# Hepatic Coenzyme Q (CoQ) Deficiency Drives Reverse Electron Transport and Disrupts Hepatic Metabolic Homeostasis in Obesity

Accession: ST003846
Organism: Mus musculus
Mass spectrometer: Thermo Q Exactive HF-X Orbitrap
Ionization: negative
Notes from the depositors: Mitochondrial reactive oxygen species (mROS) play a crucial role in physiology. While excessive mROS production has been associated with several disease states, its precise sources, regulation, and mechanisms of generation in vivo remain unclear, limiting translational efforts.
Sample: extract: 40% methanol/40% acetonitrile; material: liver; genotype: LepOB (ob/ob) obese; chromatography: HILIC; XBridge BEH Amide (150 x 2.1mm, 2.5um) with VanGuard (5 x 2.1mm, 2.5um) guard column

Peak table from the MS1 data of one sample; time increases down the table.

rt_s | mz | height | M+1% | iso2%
614 | 333.531 | 1.9e4 | - | -
614 | 255.881 | 1.7e4 | - | -
615 | 156.944 | 2.7e4 | - | -
615 | 371.538 | 1.6e4 | - | -
617 | 198.991 | 2.0e4 | - | -
618 | 140.987 | 1.8e4 | - | -
621 | 402.995 | 7.5e4 | 9 | -
624 | 579.028 | 6.6e4 | 16 | -
624 | 289.010 | 1.8e4 | - | -
629 | 191.020 | 1.6e5 | 6 | -
634 | 349.054 | 3.0e4 | - | -
637 | 326.074 | 6.2e4 | 24 | -
637 | 653.156 | 5.3e4 | - | -
640 | 387.118 | 3.9e4 | - | -
644 | 141.048 | 1.8e4 | - | -
649 | 144.976 | 5.7e4 | - | -
652 | 136.863 | 1.8e5 | - | -
652 | 78.959 | 9.7e4 | - | -
652 | 142.996 | 7.7e4 | - | -
652 | 140.986 | 2.4e4 | - | -
652 | 181.917 | 2.0e4 | - | -
663 | 665.215 | 2.7e4 | 19 | -
666 | 134.047 | 1.6e5 | 5 | -
666 | 270.943 | 1.3e5 | - | -
666 | 134.973 | 3.1e4 | - | -
671 | 100.986 | 1.3e5 | - | -
671 | 179.038 | 6.4e4 | - | -
671 | 368.977 | 2.4e4 | - | -
675 | 87.045 | 6.5e4 | - | -
675 | 146.966 | 6.0e4 | - | -
677 | 188.940 | 1.0e5 | - | -
677 | 742.070 | 5.7e4 | 21 | -
677 | 352.946 | 4.5e4 | - | -
678 | 140.987 | 2.0e4 | - | -
683 | 179.038 | 5.8e4 | - | -
684 | 434.949 | 1.8e4 | - | -
688 | 527.971 | 1.9e4 | - | -
690 | 505.989 | 1.4e5 | 10 | -
690 | 158.910 | 9.4e4 | - | -
690 | 78.959 | 8.8e4 | - | -
